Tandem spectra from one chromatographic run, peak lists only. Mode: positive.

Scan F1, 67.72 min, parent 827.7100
523.5241 9
524.5121 3
526.5128 3
527.5188 2
543.5587 3
545.5039 69
546.5099 16
549.5318 13
550.5383 4
551.5596 4
552.5523 4
553.6025 3
571.5175 100
572.5054 25
573.5287 21
574.5249 4
577.5826 10
578.5463 3
580.5964 2
599.5451 77
600.5447 21
628.6080 6

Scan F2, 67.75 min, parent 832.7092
183.9971 100
184.8824 4
313.2345 4
501.4706 5
502.4946 2
547.4985 3
549.5140 17
550.5074 24
561.4486 2
575.5431 48
576.5159 36
577.5546 14
578.5528 21
594.5891 2
603.5838 12
604.5406 9
691.7184 2
706.5425 5
773.5347 5
813.8323 10
814.7994 13
815.7131 4

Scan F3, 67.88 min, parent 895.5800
264.2215 3
265.2836 3
283.0963 3
340.0037 18
341.0269 3
342.0565 7
377.3590 3
501.5407 55
502.5463 37
503.5516 74
519.5522 80
520.5665 47
521.5489 100
549.5009 5
550.5258 8
565.5803 5
611.6597 4
612.6453 13
613.5343 8
625.5369 6
626.7153 4
635.4933 6
638.7556 3
639.5791 6
810.7141 5
877.2073 6
878.0540 12
878.7514 21

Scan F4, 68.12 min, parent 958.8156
287.0199 12
604.6505 5
609.5877 8
611.6449 40
613.7138 12
625.6233 16
626.5805 30
627.5906 5
628.6926 9
629.8698 7
649.1157 5
650.9706 7
651.6255 4
653.6114 5
654.6213 6
673.6826 6
674.6392 7
675.6740 48
676.6735 100
677.7881 4
699.7547 4
702.0653 10
704.6890 5
763.9326 4
923.6029 7
940.4707 7
941.8093 63
942.6071 11

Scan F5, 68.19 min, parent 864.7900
549.5213 4
550.5115 10
551.5230 10
563.5529 29
564.5446 94
565.5397 100
566.5682 3
576.5701 5
577.5491 22
578.5634 56
579.5460 65
589.5565 12
590.5523 44
591.5483 62
592.5588 9
593.5696 11
603.5684 4
604.5795 14
605.5700 19
618.6048 4
619.5793 7
847.8002 47

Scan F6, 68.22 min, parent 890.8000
576.5678 8
577.5586 7
589.5756 27
590.5610 87
591.5507 100
592.5416 3
593.5715 2
603.5770 13
604.5825 43
605.5743 50
617.6142 4
618.6005 8
619.5753 8
855.8442 3
873.8602 48
890.8126 11

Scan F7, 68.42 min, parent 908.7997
283.0190 8
284.0452 3
287.0686 5
294.2516 2
311.2145 10
312.1802 3
561.6147 7
579.6533 17
580.5796 25
603.6024 2
604.6637 4
607.6848 6
611.6647 3
623.6288 4
624.6274 12
625.6509 24
626.5881 38
627.5779 5
648.5455 21
649.6599 31
650.5842 12
651.5715 14
652.6396 12
848.7141 3
849.6319 4
890.6404 11
891.7837 49
908.7926 100

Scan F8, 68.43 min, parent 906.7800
121.1301 5
133.0269 6
184.0721 100
247.8321 5
360.2043 6
487.5032 6
565.1448 5
574.4836 9
628.5372 11
650.5185 17
652.3289 6
664.0435 5
743.8703 6
859.9782 6

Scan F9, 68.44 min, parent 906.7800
184.1216 3
551.5668 4
561.6537 3
573.4912 6
574.5792 9
578.5133 4
599.5913 6
600.5566 6
604.5790 12
605.5875 19
606.5926 21
607.6105 22
621.5181 9
622.5818 12
623.5098 34
624.5236 15
625.6046 5
628.6273 5
633.6284 4
646.6703 4
647.5292 4
649.5306 100
650.5436 42
652.5908 4
821.5768 3
847.6388 11
888.8648 5
889.8205 18

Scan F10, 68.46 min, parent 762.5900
184.0126 100
185.0022 24
185.9942 10
378.2852 3
577.5392 20
621.6317 2

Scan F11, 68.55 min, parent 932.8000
266.2933 1
286.9013 5
558.6597 2
577.5056 1
578.6449 1
587.6142 2
599.4981 3
600.5082 6
603.6047 2
604.5918 2
605.6772 1
622.4790 2
626.6695 2
627.5892 2
628.5287 4
633.6194 3
647.5637 5
648.5853 6
649.5233 22
650.6125 12
673.6363 2
675.6046 9
676.5776 12
678.5511 3
873.7547 1
914.9414 2
915.8818 5
932.7934 100

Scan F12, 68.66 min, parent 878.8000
550.5453 3
551.5257 3
577.6148 31
578.5908 96
579.5497 100
603.5710 9
604.5873 37
605.5741 45
861.8124 26

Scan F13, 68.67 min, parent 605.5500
93.0695 13
95.0852 100
96.0885 16
97.1008 55
98.1041 8
107.0851 16
109.1007 63
110.1040 11
111.1163 26
121.1006 49
122.1040 13
123.1163 28
124.1195 5
125.1318 5
135.1162 48
136.1196 13
137.1317 11
149.1318 22
150.1351 6
151.1472 10
153.1264 5
163.1474 10
165.1629 8
247.2407 13
248.2444 7
265.2513 26
266.2546 13
605.5434 65

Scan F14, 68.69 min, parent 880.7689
240.2276 6
535.5540 3
550.5787 3
577.5471 9
578.5645 10
579.5944 25
580.5789 32
581.5981 18
595.5081 9
599.5385 64
600.1623 4
603.5658 4
604.5923 3
605.6036 8
606.6097 13
607.5904 10
623.5449 100
624.5811 2
625.5637 30
821.7095 5
863.8489 15

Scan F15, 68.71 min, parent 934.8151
283.1151 12
286.9525 8
311.3199 5
575.5587 4
587.6094 8
589.6014 88
606.5902 3
611.5859 4
623.7001 3
624.6473 7
625.6598 4
626.6536 15
628.6768 4
629.6755 6
630.6492 10
635.5911 13
649.6041 18
650.5607 16
651.5629 42
652.6262 34
653.7103 6
654.5962 3
674.6724 40
675.6016 15
678.6424 6
875.9306 6
916.8595 10
917.9053 100

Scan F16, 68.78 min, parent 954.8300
313.2275 3
314.2167 3
605.6141 7
606.5812 21
607.5712 19
627.5531 3
631.5978 3
632.5836 2
651.5620 3
652.5703 16
653.5781 23
654.5888 14
655.5891 19
681.6357 3
919.8453 4
937.8444 100
938.6194 3

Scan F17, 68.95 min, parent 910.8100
282.9543 17
283.9689 2
287.1061 3
313.3194 7
314.2990 5
369.2040 4
563.5532 3
564.6023 8
565.6219 8
579.6035 9
580.5302 16
605.7219 4
606.6026 5
625.5327 14
626.6147 32
627.5572 31
628.5247 35
629.4016 4
649.5244 11
650.5312 100
651.5771 8
652.5730 2
653.7166 11
654.5437 20
668.5670 4
892.7292 18
893.7709 18
910.8057 88

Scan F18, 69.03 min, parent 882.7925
95.0849 9
135.1172 7
184.0720 26
265.2510 7
291.9534 6
305.1956 6
336.8340 7
566.6133 8
577.5184 40
578.5170 82
599.4977 38
600.5022 100
603.5262 16
604.5342 47
624.1603 7
625.5163 16
626.5169 47
678.9587 6

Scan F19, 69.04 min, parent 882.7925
311.2116 2
537.5670 62
577.5633 10
578.5740 10
597.5268 5
598.5732 4
599.5459 100
600.5493 84
601.5173 8
603.5514 4
604.5772 4
609.5694 10
623.6132 4
625.5674 64
626.5756 46
627.5838 7
628.5918 3
865.8328 26

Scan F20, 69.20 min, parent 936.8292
282.9725 14
287.0835 3
313.2702 4
345.3390 2
587.6213 3
589.5797 26
591.6110 8
605.6522 8
606.5906 4
623.8303 2
625.6324 4
637.5487 16
651.5572 14
652.7106 14
653.6967 10
654.6706 12
656.0466 4
663.7203 3
670.5853 3
675.6128 6
676.5962 33
677.6377 20
679.7538 3
680.7015 2
695.4673 2
918.9602 11
919.8790 100

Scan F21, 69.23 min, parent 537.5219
113.1308 4
123.1160 4
127.1113 6
137.1725 5
141.0916 10
151.1753 2
155.1225 12
169.1284 7
183.1888 8
211.2627 2
225.1587 28
239.1871 9
257.2903 4
281.1969 62
282.0644 9
283.0333 4
291.2959 3
297.2593 19
299.3297 4
309.2951 4
477.3141 2
504.1211 25
505.1226 8
518.8160 2
520.0732 100
521.1591 27
528.3787 3
529.2609 3

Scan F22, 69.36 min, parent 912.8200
283.0121 17
289.3038 11
341.3028 6
345.3483 4
553.6073 5
554.6747 4
563.6257 16
564.6093 13
565.4907 10
585.6722 11
599.4777 4
606.6000 16
613.6804 4
627.5513 51
628.5515 100
629.5945 11
630.5590 26
631.5734 11
651.6011 12
652.6501 67
655.6348 8
656.6522 17
786.6916 5
800.7766 6
814.8058 9
894.9193 75
895.8392 76
912.8319 34

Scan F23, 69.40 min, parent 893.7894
295.3141 3
313.2221 14
369.2784 5
563.5805 100
564.4943 3
577.5154 3
578.5613 2
579.5776 4
580.5628 3
592.5629 4
593.5696 8
594.5721 6
605.6589 3
611.5717 48
619.5766 3
620.5996 3
625.5626 3
627.5155 2
637.5981 9
651.5674 27
653.5770 16
875.8162 9
876.8416 4

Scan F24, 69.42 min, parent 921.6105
311.1071 2
339.9744 8
341.0344 3
529.5694 17
530.6080 82
547.6472 22
548.6213 100
577.5415 17
603.6756 2
604.7378 2
611.5724 6
612.6064 2
617.7154 3
625.5426 24
626.6399 14
639.5853 41
640.5962 31
641.3792 2
649.5584 3
653.7281 3
654.6671 4
904.4456 3
905.7270 23

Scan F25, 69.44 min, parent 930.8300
289.2715 2
290.2090 3
578.5654 2
603.6144 3
605.6201 8
606.6035 19
607.6135 19
627.6047 6
628.6127 24
629.5958 35
630.6072 24
631.6164 29
632.6017 2
657.6096 3
895.8383 15
913.1720 4
913.8818 100
930.8345 3

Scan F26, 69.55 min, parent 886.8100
92.9488 6
184.0726 100
185.0759 8
236.0268 6
249.7789 5
253.1366 6
283.0179 39
289.2543 9
351.2238 6
354.8807 5
600.5056 5
607.2398 6
706.9052 5

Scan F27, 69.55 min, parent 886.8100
282.9599 5
537.5444 9
538.5478 25
539.5544 20
564.5840 2
565.6228 2
587.6107 3
589.6165 2
601.6304 3
602.5286 4
603.6483 2
604.5885 3
611.5839 3
612.5656 8
613.5953 11
626.5757 5
627.5786 6
628.5446 2
629.5791 4
630.6041 3
631.5430 2
868.9235 8
869.8481 100

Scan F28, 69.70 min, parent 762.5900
184.0310 100
185.0189 26
186.0326 9
378.3320 3
577.5406 19

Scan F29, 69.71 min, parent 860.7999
124.9996 2
184.0724 100
185.0762 18
186.0767 6
236.0277 5
283.0176 12

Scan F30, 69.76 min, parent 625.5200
143.0587 5
145.0867 4
159.0627 6
171.0838 7
185.1684 6
187.0725 4
197.0444 4
199.1028 10
201.1669 7
203.1511 4
213.1493 6
239.1708 12
241.2577 4
269.1979 6
295.2172 25
313.2432 54
314.2264 4
339.2822 100
340.2839 4
341.2933 35
351.3273 7
369.2762 48
385.2454 9
533.5410 5
551.5675 4
569.4632 6
607.6780 10
608.4846 5

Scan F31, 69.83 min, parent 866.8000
537.6248 3
538.5810 3
539.5679 2
551.5319 9
552.5567 22
553.5432 21
563.5433 8
564.5366 26
565.5471 48
566.5474 71
567.5520 65
577.5641 16
578.5680 61
579.5569 71
580.5574 16
581.5875 16
591.5795 20
592.5780 87
593.5753 100
594.6503 3
605.6511 2
606.6002 8
607.6081 13
621.6940 2
848.6286 2
849.8054 27

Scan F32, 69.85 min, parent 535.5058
121.0719 15
123.0746 16
135.0519 14
137.1162 9
141.0766 9
149.0970 15
151.0947 8
155.0959 9
163.1444 10
169.1600 7
177.1146 10
179.1407 8
191.1914 10
205.1041 8
219.2787 10
225.1979 21
237.2625 12
263.2972 11
269.3185 10
281.2074 34
289.3085 46
295.3018 10
307.2876 100
503.1165 11
517.4914 7
518.2415 6
519.1390 30
526.8544 7

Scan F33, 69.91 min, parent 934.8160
287.0175 4
601.6561 11
602.6462 19
603.6785 8
604.5934 17
605.6539 16
606.6216 39
607.6738 18
625.5839 24
627.6001 5
628.6231 13
631.5516 4
632.6243 10
633.6047 37
634.6186 38
635.6208 39
649.5477 100
650.5391 54
651.5289 18
652.5666 16
653.5118 36
661.6886 5
674.6075 15
675.7440 9
677.6002 16
678.6495 38
916.7648 6
917.9042 39

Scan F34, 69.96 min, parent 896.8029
293.1655 2
311.2101 3
549.6037 3
551.5851 100
595.6370 2
599.6721 3
609.6216 5
611.6071 5
612.7350 3
613.5878 5
614.6094 9
623.5900 11
625.5795 16
626.6212 2
627.5988 3
637.5325 3
639.6656 7
878.9354 4
879.8398 49

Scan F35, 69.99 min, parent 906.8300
550.6148 2
577.6000 19
578.5729 52
579.5793 54
603.6093 6
604.6080 23
605.6061 51
606.6062 86
607.6108 100
631.6185 6
632.6166 31
633.6338 45
889.8563 49

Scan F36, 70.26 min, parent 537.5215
99.0956 10
123.1411 6
137.1386 4
141.0892 16
151.1792 7
155.0829 27
183.1255 14
211.1620 7
225.2172 52
226.2400 9
239.1721 24
253.2600 7
257.2359 6
263.2747 28
281.2303 100
282.1962 20
283.1844 9
291.3112 4
295.3044 4
297.3336 28
309.3496 8
504.1623 34
505.1352 12
518.6062 6
519.5471 32
520.2047 99
521.1351 38
537.5156 44

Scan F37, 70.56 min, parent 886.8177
175.9544 4
179.0939 5
184.0725 100
197.9485 4
283.0175 61
310.2568 4
334.9661 5
374.3125 4
383.2725 5
386.7155 4
563.4078 5
568.8297 4
602.5054 6
603.7684 4
604.5342 7
608.5507 5
646.5548 4
673.1434 5
868.9624 5

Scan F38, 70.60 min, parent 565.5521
113.1274 11
123.1141 18
127.1227 21
137.1460 16
141.1150 32
151.1854 11
155.1143 33
165.1541 14
169.1312 48
183.1557 31
197.2170 21
211.2411 9
225.1769 47
235.2994 13
239.2140 81
253.2289 92
263.2599 27
281.2431 100
291.2788 43
297.3336 33
299.2579 7
309.3139 98
325.3864 30
341.3895 10
353.2577 8
547.5251 27
548.5343 10
556.9281 9

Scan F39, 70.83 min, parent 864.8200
536.0621 3
537.4708 4
551.6160 18
563.5563 31
564.5898 22
565.5571 83
577.5628 55
578.5581 11
579.6007 23
583.6138 2
589.6765 7
590.6201 26
591.5815 100
592.5292 4
593.6306 9
605.6469 12
607.6391 2
619.7849 2
679.7723 3
733.7256 3
782.6505 3
846.6612 6
847.8256 62

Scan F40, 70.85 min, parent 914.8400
283.0150 15
287.1147 4
345.3370 6
351.3069 9
565.6705 18
567.6282 8
580.7913 7
585.6840 12
587.6926 34
593.3895 9
601.7051 4
608.7231 18
613.6875 8
629.6566 24
630.6173 60
631.6699 35
632.6433 25
633.6346 4
639.4255 6
641.7639 9
647.6542 5
653.7805 9
654.7266 35
658.6481 11
659.6641 50
829.9214 4
896.8180 68
897.9552 100

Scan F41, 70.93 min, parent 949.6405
340.1010 15
341.1893 11
557.5809 15
558.7012 79
576.0195 37
576.7245 86
585.6647 6
603.6371 11
604.7675 6
605.6556 74
625.5825 8
631.6879 8
649.6339 29
651.5011 19
653.6247 13
654.6349 11
665.5768 8
666.7830 12
667.7330 18
668.7473 23
677.8167 6
682.9180 6
803.5335 7
814.7260 10
853.1540 8
865.6608 16
932.8928 11
933.9038 100

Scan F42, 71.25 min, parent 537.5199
113.0776 9
123.0232 5
125.1478 3
127.0758 13
137.0911 5
141.0882 18
151.0739 4
155.1001 24
165.1750 3
169.1278 20
179.2201 3
193.2040 2
211.2510 3
221.2472 3
225.1831 42
239.2103 17
253.2989 4
257.2999 6
263.2690 29
269.2833 4
281.2277 100
282.1633 4
291.2545 3
297.2779 36
309.3041 5
504.0370 5
518.7203 3
519.9860 20

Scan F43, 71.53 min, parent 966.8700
311.2306 3
312.3199 4
314.3127 3
591.7500 3
617.6640 3
619.7474 19
620.7324 37
621.7609 38
625.6707 3
626.8517 3
636.6949 3
638.7766 2
639.6005 3
650.7344 3
651.5355 4
652.7195 2
665.7899 2
666.8233 6
667.7667 4
681.6427 8
683.7352 3
692.7783 2
693.7733 3
710.6927 3
881.8830 4
948.7946 6
949.9080 100
950.7667 3

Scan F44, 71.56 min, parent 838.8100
236.0589 4
509.4733 2
537.5238 22
538.5189 11
539.6511 12
551.5325 29
552.4413 3
553.5735 3
563.6526 7
564.5629 37
565.5711 100
566.5389 7
567.6299 8
578.7208 3
579.6190 14
592.7631 3
593.6553 6
653.6027 39
654.6127 2
658.7277 6
723.5984 4
754.5733 4
779.6169 11
780.6926 7
820.8327 6
821.8073 23

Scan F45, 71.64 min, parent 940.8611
591.7036 23
593.7390 7
594.7588 19
595.6483 7
601.7103 3
608.4647 3
613.7183 5
624.7100 3
629.5424 3
635.8053 5
639.7108 4
641.6913 14
653.6672 8
655.7473 8
656.6694 8
657.7557 9
658.7091 6
659.7109 5
678.5646 3
683.9341 3
684.7974 3
772.4738 3
839.6967 4
855.9518 4
858.9390 3
882.8462 3
922.9370 14
923.9713 100

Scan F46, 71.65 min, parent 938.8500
116.9179 42
139.9172 38
142.1138 39
283.0199 100
285.7058 45
339.9794 40
497.3089 46
611.6008 39
656.5679 85
666.4753 44
798.6380 47
810.7283 48

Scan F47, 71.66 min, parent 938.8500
283.3295 8
593.6390 96
594.6385 6
598.6720 6
599.7158 10
600.6277 14
604.6741 8
606.6598 6
625.5909 27
626.5707 36
627.6500 23
628.6957 41
632.7213 6
634.7150 10
637.6555 10
651.6417 9
653.6177 50
654.5671 74
655.6140 35
656.6794 74
657.5734 11
665.8287 8
678.6669 15
681.7339 21
682.7215 29
683.7157 5
684.6600 12
921.8681 100

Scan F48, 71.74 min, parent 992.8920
593.5619 4
623.5675 5
635.7947 2
641.7006 3
645.6826 39
647.9370 3
651.8135 2
653.5938 2
693.7424 12
705.7294 2
719.7506 2
907.8501 5
974.8934 7
975.9418 100
978.0669 2

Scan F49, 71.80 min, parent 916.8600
286.9458 10
353.2076 24
404.4713 10
520.7416 15
585.6690 16
603.6208 83
605.9111 26
617.6362 81
629.6684 17
631.7394 50
632.5917 23
633.6447 27
634.7461 17
638.5862 10
643.8277 12
655.4522 13
657.4768 17
660.9259 16
661.6068 26
691.8591 12
710.4920 15
780.5683 25
796.8281 11
819.6017 18
872.3198 14
898.8153 33
899.8775 100
906.5193 12

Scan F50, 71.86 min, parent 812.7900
183.9707 38
184.9035 5
208.0249 12
236.0710 15
460.2523 4
474.4178 11
475.3268 8
537.6322 4
538.7093 8
539.5741 20
553.5251 5
567.7489 4
605.7219 9
606.5927 6
627.6315 100
628.6738 5
630.5533 4
632.7096 8
649.6310 8
697.5533 6
714.6069 9
715.7695 4
725.6012 7
727.5696 5
752.3341 7
753.5294 17
794.9882 8
795.6653 8

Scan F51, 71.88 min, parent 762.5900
184.0256 100
185.0105 26
186.0198 11
378.3463 5
577.6310 17
621.6374 3
744.7267 4

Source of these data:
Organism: Homo sapiens
Mass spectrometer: LTQ Orbitrap Velos
Preparation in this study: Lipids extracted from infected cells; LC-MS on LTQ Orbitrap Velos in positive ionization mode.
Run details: treatment: mock infection; time: 72 h post-infection; dose: MOI 5; material: cells; method: lipidomics, positive ionization, LTQ Orbitrap Velos; strain: 2B4
Project: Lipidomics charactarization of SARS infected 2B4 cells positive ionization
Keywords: proteomics
